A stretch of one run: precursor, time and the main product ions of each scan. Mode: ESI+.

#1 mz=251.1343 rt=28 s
mz,intensity
70.029,5
82.019,2
83.027,2
84.048,3
86.064,2
93.012,2
95.028,2
97.045,1
98.029,12
107.020,1
110.042,29
111.044,1
120.053,3
121.037,2
122.068,4
125.043,22
126.047,1
129.075,2
130.975,2
136.050,2
154.050,2
166.038,2
166.111,1
167.095,31
168.098,2
178.112,9
190.113,1
194.109,6
195.092,100
196.095,4
223.137,2
234.107,1
251.134,4

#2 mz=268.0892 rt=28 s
mz,intensity
70.029,3
84.047,4
86.063,2
98.028,1
100.044,2
101.048,1
103.024,3
104.027,2
110.041,7
112.054,1
115.058,1
119.007,4
120.052,20
121.056,11
122.042,1
125.042,2
127.058,1
129.075,2
130.975,1
136.035,100
137.037,4
166.063,4
167.068,2
169.074,1
183.128,2
209.109,1
211.095,1
211.126,3

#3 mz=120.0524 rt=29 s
mz,intensity
64.999,2
77.004,58
78.007,4
91.022,78
92.025,10
93.037,4
95.016,24
102.016,14
103.024,100
104.026,16
105.014,19
118.036,19
120.051,13

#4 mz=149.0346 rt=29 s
mz,intensity
77.005,21
78.007,4
79.020,21
84.050,5
91.022,25
95.017,11
103.024,100
104.025,11
105.015,9
107.044,5
123.041,5
133.024,5
135.006,4

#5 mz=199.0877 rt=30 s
mz,intensity
70.030,86
72.045,19
82.031,13
84.047,42
86.064,17
93.013,17
94.034,21
97.044,16
98.027,10
98.944,27
100.044,45
103.023,16
107.030,21
108.038,31
109.046,81
110.041,50
116.957,17
120.054,18
121.048,75
122.053,11
124.086,16
125.043,51
130.039,17
132.932,10
133.049,83
134.058,9
135.064,89
137.046,19
138.099,13
145.050,25
153.041,14
153.078,92
154.049,37
156.114,100
163.063,54
181.074,27

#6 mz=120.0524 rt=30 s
mz,intensity
77.004,50
78.006,3
81.000,3
91.022,54
92.024,7
93.038,3
95.017,7
102.015,9
103.024,100
104.026,17
105.015,20
106.019,3
118.036,15
120.052,15

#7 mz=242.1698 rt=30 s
mz,intensity
69.035,3
70.029,12
84.010,3
84.048,52
85.006,17
86.064,26
94.033,3
95.019,3
96.049,7
110.042,12
110.067,3
111.999,3
112.047,30
113.006,20
113.078,70
114.012,10
114.081,4
120.053,8
124.049,5
125.043,27
129.076,12
141.076,100
142.078,5
152.119,50
153.078,6
169.075,15
169.148,2
170.083,20
180.116,9
181.076,69
182.078,5
197.144,51
198.150,3
225.142,73
226.147,5
242.170,9

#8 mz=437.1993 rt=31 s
mz,intensity
70.029,31
84.047,5
86.063,5
110.042,20
112.057,4
115.058,9
116.042,4
120.052,5
127.059,14
129.075,11
130.023,6
136.049,80
137.052,8
141.077,4
143.093,4
147.052,16
155.057,14
156.053,22
169.076,5
169.111,11
181.075,6
189.066,4
196.088,4
197.083,4
203.083,100
204.086,11
207.093,20
209.074,8
211.090,7
212.120,16
226.100,6
227.085,10
235.098,4
244.113,29
252.119,6
269.145,9

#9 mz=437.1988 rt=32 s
mz,intensity
70.029,28
84.047,4
86.027,4
86.064,4
110.042,15
112.058,3
115.058,8
116.042,3
120.052,4
127.059,13
129.074,9
130.024,4
136.049,78
137.052,9
141.077,4
143.092,3
147.051,10
155.057,12
156.053,15
169.076,4
169.111,9
171.055,3
181.076,6
197.108,3
203.083,100
204.086,10
207.093,22
208.096,3
209.073,5
211.089,4
212.120,14
226.103,4
227.087,5
244.112,19
254.135,3
269.146,6

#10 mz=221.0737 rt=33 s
mz,intensity
70.030,4
79.019,2
83.027,1
84.011,2
84.048,6
86.063,5
91.021,2
93.038,2
98.944,5
100.044,3
103.024,14
104.019,2
105.039,100
106.043,5
107.019,13
110.042,9
111.025,1
115.025,3
116.957,1
120.052,37
121.055,2
122.068,11
129.076,1
130.038,78
131.040,4
132.018,75
133.021,5
136.050,3
146.034,2
147.067,1
157.052,32
158.036,68
159.039,3
171.052,1
175.065,14
175.094,1

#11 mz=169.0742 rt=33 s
mz,intensity
68.013,2
70.029,100
71.032,4
72.009,19
84.046,2
92.026,2
93.038,1
94.038,2
95.028,1
96.050,23
98.028,25
103.023,5
104.027,11
106.036,2
113.079,1
115.024,2
120.052,4
121.054,10
122.056,1
123.066,1
124.048,6
125.049,1
125.080,1
130.038,4
134.034,10
135.038,1
137.044,1
141.076,6
143.048,1
151.064,2
152.046,5
153.041,3
154.049,6
167.059,3
169.074,39

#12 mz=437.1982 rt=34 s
mz,intensity
70.029,26
84.048,3
86.063,4
110.042,13
115.058,6
119.020,2
120.053,2
127.059,10
129.075,6
136.049,86
137.053,9
141.077,3
143.092,3
147.050,4
155.057,8
156.053,14
157.058,2
169.074,3
169.110,7
171.053,3
181.076,4
185.071,3
187.086,2
189.067,2
203.083,100
204.085,10
207.094,20
208.096,4
209.074,4
212.121,12
226.100,3
227.087,3
235.097,2
244.113,8
254.135,2
269.147,6

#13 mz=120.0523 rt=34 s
mz,intensity
77.004,32
78.010,4
79.020,46
80.024,3
81.001,5
91.022,3
95.017,17
102.017,2
103.024,83
104.028,20
105.014,12
105.040,100
106.043,14
120.050,2

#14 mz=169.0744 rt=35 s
mz,intensity
68.014,3
70.029,100
71.034,2
72.009,25
80.016,2
81.024,1
84.049,1
94.033,2
95.025,1
96.049,22
98.029,21
99.026,2
103.025,3
104.026,4
105.015,1
106.035,3
109.046,3
113.080,2
115.025,2
120.049,2
121.052,7
123.065,3
124.048,7
125.046,2
125.077,2
130.039,3
134.034,16
139.060,3
141.076,7
142.038,2
151.061,2
152.046,6
153.042,3
154.049,3
167.058,4
169.074,31

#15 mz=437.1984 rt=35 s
mz,intensity
70.030,21
84.047,2
86.027,2
86.063,3
110.041,16
115.058,6
116.042,3
119.021,3
120.052,2
127.059,9
129.075,5
136.049,83
137.052,9
141.078,3
143.093,3
155.057,10
156.053,13
169.076,3
169.111,5
171.055,3
173.106,2
181.076,2
185.072,3
189.066,3
201.104,2
203.083,100
204.086,12
207.093,23
208.096,4
209.072,2
212.120,10
226.102,3
227.085,2
244.114,3
251.134,2
269.146,5

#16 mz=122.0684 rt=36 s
mz,intensity
77.004,45
78.008,3
79.020,54
80.023,3
81.000,4
95.017,15
102.015,4
103.024,93
104.028,7
105.015,18
105.039,100
106.019,1
106.042,9

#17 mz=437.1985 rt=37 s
mz,intensity
70.030,28
84.047,2
86.027,2
86.064,5
110.042,13
115.058,5
116.042,3
119.020,3
120.053,2
127.059,9
129.075,6
136.050,92
137.053,10
141.077,4
143.093,3
155.058,10
156.053,14
169.111,6
171.054,2
173.107,2
185.071,3
187.086,2
189.066,2
201.105,2
203.083,100
204.086,9
207.094,24
208.097,4
211.089,2
212.120,9
226.100,4
230.096,3
235.092,2
244.112,2
254.136,2
269.147,5

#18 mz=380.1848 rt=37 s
mz,intensity
70.030,2
83.027,2
84.012,6
84.047,3
86.027,2
86.063,13
87.067,1
93.013,3
95.028,4
110.042,96
111.044,6
112.057,1
115.058,3
120.053,2
127.058,3
129.038,2
129.075,5
136.047,3
141.040,2
141.076,2
152.083,1
155.057,3
156.053,100
157.055,8
158.063,1
166.038,2
171.054,1
197.108,18
198.110,2
223.137,2
225.106,1
251.132,2
269.147,3
279.131,1
334.178,2
380.184,12

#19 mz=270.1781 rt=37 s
mz,intensity
70.030,4
84.047,4
85.006,2
86.063,6
96.050,1
98.029,28
99.032,2
105.039,11
109.047,2
110.033,5
112.057,2
113.078,7
115.057,1
120.052,3
122.068,2
125.043,2
127.058,2
129.076,2
136.038,2
138.101,14
139.106,1
141.077,13
155.058,2
165.115,2
166.100,15
167.104,2
169.074,1
182.144,2
183.128,80
184.131,7
210.141,3
211.125,100
212.128,8
225.155,2
253.151,5
270.178,15

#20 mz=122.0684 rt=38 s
mz,intensity
77.004,42
78.008,2
79.020,52
80.022,2
81.000,2
95.017,17
102.014,1
103.023,75
104.027,5
105.015,13
105.040,100
106.043,13

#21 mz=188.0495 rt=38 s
mz,intensity
89.006,1
91.022,24
92.025,2
103.023,2
115.025,45
116.031,7
117.029,20
118.037,100
119.039,6
127.026,2
128.023,2
132.053,1
140.023,2
141.031,1
142.039,26
143.047,74
144.055,21
145.040,1
145.058,1
146.035,26
147.038,3
155.036,3
170.038,8
188.050,1

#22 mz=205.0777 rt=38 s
mz,intensity
91.022,9
103.024,2
105.040,1
115.025,21
116.030,3
117.030,15
118.036,100
119.040,5
127.027,1
128.023,1
130.038,17
131.044,2
132.054,27
133.057,1
140.024,1
142.039,24
143.047,45
144.020,1
144.055,39
145.059,2
146.035,79
147.038,4
155.036,2
159.068,13
160.052,2
170.037,18
171.040,1
188.049,10

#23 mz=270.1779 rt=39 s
mz,intensity
70.029,3
84.048,3
85.007,2
86.063,7
96.050,1
98.029,29
99.032,2
105.040,11
109.048,1
110.032,4
112.057,2
113.005,1
113.078,8
115.059,1
120.052,3
122.069,2
127.060,2
129.075,2
136.036,1
138.102,13
139.105,1
141.076,17
142.080,1
155.058,2
165.117,2
166.100,14
167.102,1
182.144,2
183.128,80
184.131,7
210.141,2
211.125,100
212.128,8
225.153,2
253.151,6
270.178,16

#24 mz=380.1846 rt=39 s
mz,intensity
70.029,3
83.027,3
84.011,5
84.048,2
86.027,2
86.063,13
93.013,2
95.028,3
105.039,2
110.042,100
111.044,6
112.057,2
113.042,1
120.053,2
127.059,3
129.038,3
129.075,5
136.048,4
141.040,3
146.037,2
155.058,1
156.053,97
157.055,8
166.038,2
171.054,2
173.105,1
188.050,4
197.108,20
198.109,2
223.139,2
251.135,2
252.055,2
269.146,4
334.177,2
344.163,1
380.184,11

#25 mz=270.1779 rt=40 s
mz,intensity
70.029,3
84.047,3
85.006,1
86.063,6
96.050,1
98.029,28
99.032,3
105.040,7
109.047,1
110.032,4
112.056,2
113.004,1
113.078,8
120.052,2
129.075,1
136.036,1
138.102,14
141.077,14
155.060,1
165.116,2
166.099,14
167.101,1
169.077,2
182.144,2
183.128,78
184.131,5
209.110,1
210.139,2
211.125,100
212.128,8
225.153,2
253.149,5
270.178,14

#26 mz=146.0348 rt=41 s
mz,intensity
65.003,4
89.006,5
90.013,8
91.022,100
92.025,3
103.024,3
111.993,4
113.001,8
114.003,1
115.026,21
116.029,11
117.029,80
118.036,52
119.041,1
126.012,2
127.027,6
128.023,3
129.030,1
142.040,5
143.047,27
144.021,2
144.055,27
146.034,1

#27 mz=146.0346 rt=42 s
mz,intensity
65.002,4
66.009,1
77.003,1
89.007,6
90.014,8
91.022,100
92.026,4
103.024,5
111.992,4
112.999,7
114.003,1
115.025,28
116.030,6
117.029,82
118.036,61
119.041,3
126.009,1
127.027,4
128.025,5
129.025,2
142.039,6
143.047,27
144.054,27
146.035,3

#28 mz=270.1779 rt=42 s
mz,intensity
70.029,3
84.048,3
85.006,2
86.063,6
96.049,1
98.029,27
99.034,1
105.040,6
109.045,1
110.033,4
112.057,2
113.005,1
113.078,7
115.058,1
120.052,2
122.070,1
125.044,1
127.059,2
129.075,3
138.102,15
141.077,15
155.057,4
165.115,2
166.100,16
167.102,1
169.075,1
182.143,2
183.128,77
184.131,7
209.109,1
210.141,3
211.125,100
212.128,8
225.154,2
253.150,5
270.178,14

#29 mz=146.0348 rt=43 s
mz,intensity
65.002,5
77.005,1
89.005,7
90.014,6
91.022,100
92.025,5
103.023,3
111.991,3
113.000,9
115.025,29
116.029,7
117.029,82
118.036,65
119.039,4
126.009,1
127.025,4
128.024,4
129.026,1
142.039,5
143.047,32
144.022,1
144.055,28
146.035,3

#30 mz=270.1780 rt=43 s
mz,intensity
70.029,3
84.047,2
85.006,2
86.063,5
96.049,1
97.045,1
98.029,24
99.034,1
105.040,4
109.046,1
110.032,4
112.057,2
113.005,2
113.078,7
115.058,1
120.053,2
125.045,1
127.059,2
129.076,2
136.035,1
138.102,13
141.077,14
155.057,2
165.115,2
166.100,16
167.103,2
182.144,3
183.128,77
184.131,6
210.141,2
211.125,100
212.129,9
213.130,1
225.152,2
253.149,4
270.178,15

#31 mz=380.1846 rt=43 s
mz,intensity
70.029,2
83.027,3
84.011,5
84.047,3
86.063,12
93.012,3
95.029,4
110.042,93
111.044,7
112.057,2
115.057,2
120.053,3
127.059,2
129.038,3
129.075,5
136.049,4
141.041,3
141.077,2
146.035,3
155.057,1
156.053,100
157.056,7
166.036,1
171.053,1
173.106,6
178.113,1
188.050,8
197.108,19
198.111,2
223.136,1
235.138,2
251.134,2
252.057,2
269.147,3
334.179,2
380.185,14

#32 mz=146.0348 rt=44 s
mz,intensity
65.003,3
77.003,1
89.006,6
90.015,7
91.022,100
92.025,6
103.024,5
111.992,2
113.001,2
115.025,27
116.029,8
117.029,81
118.036,60
119.040,2
126.017,1
127.027,4
128.023,5
129.029,2
141.029,1
142.040,5
143.048,29
144.021,1
144.055,26
146.036,3

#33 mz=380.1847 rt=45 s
mz,intensity
70.029,3
83.027,2
84.011,5
84.048,2
86.028,2
86.064,11
87.066,1
93.013,2
95.029,4
110.042,94
111.044,7
112.057,2
120.051,3
127.059,2
129.039,3
129.075,4
136.049,3
141.040,2
141.077,2
143.056,1
146.036,4
155.057,2
156.053,100
157.055,8
166.037,2
173.107,6
188.049,8
197.108,18
198.111,2
235.137,1
251.134,3
252.058,2
269.147,4
279.130,1
362.172,1
380.184,15

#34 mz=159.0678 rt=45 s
mz,intensity
65.970,1
82.948,1
83.981,1
89.007,6
90.014,6
91.022,5
92.988,4
93.025,1
98.945,5
103.024,6
104.019,1
105.039,9
112.000,2
115.026,78
116.022,14
117.028,91
118.034,9
128.021,2
129.029,1
130.038,100
130.974,1
131.043,10
132.020,1
132.054,65
133.021,1
133.054,3
134.033,2
134.972,2
140.023,13
141.031,3
142.039,25
143.047,14
144.042,2
157.054,3
159.067,10

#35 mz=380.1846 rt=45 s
mz,intensity
70.030,3
83.027,3
84.011,5
84.048,2
86.063,14
93.013,3
95.029,4
110.042,93
111.045,7
112.056,1
113.042,1
120.052,2
127.059,2
129.038,2
129.075,3
136.050,2
141.040,2
141.075,1
143.056,2
146.035,2
155.057,2
156.053,100
157.055,7
166.038,2
171.055,1
173.106,4
188.050,7
197.108,16
198.112,3
205.078,1
207.093,1
233.123,1
251.135,2
269.146,3
334.177,1
380.185,13

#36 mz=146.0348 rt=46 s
mz,intensity
65.003,4
89.006,7
90.014,6
91.022,100
92.025,4
103.024,2
115.025,23
116.030,9
117.029,75
118.036,54
119.038,2
126.018,2
127.026,3
128.024,3
129.029,1
142.040,5
143.047,30
144.054,24
146.039,2

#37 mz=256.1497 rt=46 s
mz,intensity
70.029,93
83.027,3
84.048,46
85.050,3
86.064,15
98.028,3
98.944,4
101.076,3
110.041,18
112.055,5
115.058,10
120.052,11
125.043,5
127.059,64
128.042,3
128.063,5
129.075,40
130.059,49
136.051,2
147.088,68
148.091,9
148.989,3
155.057,31
156.058,4
167.095,4
175.098,3
183.128,42
184.130,4
195.093,19
209.110,7
211.124,10
226.137,17
227.123,6
244.149,100
245.153,10
254.142,3

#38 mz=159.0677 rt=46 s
mz,intensity
77.005,2
83.981,2
89.005,5
90.013,4
91.022,4
92.988,4
98.944,5
102.015,1
103.023,5
104.020,3
105.040,8
106.041,1
111.998,1
114.018,1
115.025,70
116.023,11
116.957,2
117.029,100
118.033,8
130.038,98
130.974,1
131.044,13
132.054,61
133.057,5
134.974,2
140.024,11
141.031,5
142.039,25
143.047,15
144.049,2
156.042,1
157.053,5
159.067,14

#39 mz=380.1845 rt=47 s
mz,intensity
70.029,2
83.027,2
84.011,6
84.047,1
86.063,15
93.013,2
95.028,3
110.042,100
111.044,8
115.058,1
120.053,2
127.060,1
129.039,2
129.076,3
136.049,2
141.040,2
141.076,2
146.035,2
155.058,2
156.053,96
157.055,8
166.038,2
173.069,1
173.106,3
188.050,5
197.108,15
198.111,2
234.107,1
251.134,2
269.146,3
279.131,2
334.177,1
344.160,1
362.173,1
380.184,13

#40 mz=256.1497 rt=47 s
mz,intensity
70.029,100
71.032,4
84.011,3
84.048,41
86.063,17
98.029,2
98.943,4
101.077,4
110.041,14
112.057,3
115.058,8
116.042,4
120.053,12
125.042,3
127.059,69
128.062,4
129.075,45
130.059,54
131.063,4
134.069,3
136.051,4
147.088,68
148.091,4
155.057,29
156.056,3
167.096,4
183.127,51
184.132,4
195.093,15
209.109,11
211.125,9
226.137,17
227.123,4
244.149,96
245.153,8
254.139,3

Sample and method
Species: Staphylococcus sp.
Instrument: impact HD
Study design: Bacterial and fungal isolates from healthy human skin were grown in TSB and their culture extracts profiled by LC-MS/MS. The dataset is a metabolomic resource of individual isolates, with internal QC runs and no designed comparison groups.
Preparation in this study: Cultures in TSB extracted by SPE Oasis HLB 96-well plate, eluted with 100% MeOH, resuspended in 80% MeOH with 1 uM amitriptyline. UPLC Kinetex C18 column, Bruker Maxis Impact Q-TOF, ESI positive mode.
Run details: setting: human skin isolate; material: culture extract of skin isolate; medium: TSB; extract: SPE HLB, 100% MeOH elution
Dataset: Human Skin Microbiome Isolates
Keywords: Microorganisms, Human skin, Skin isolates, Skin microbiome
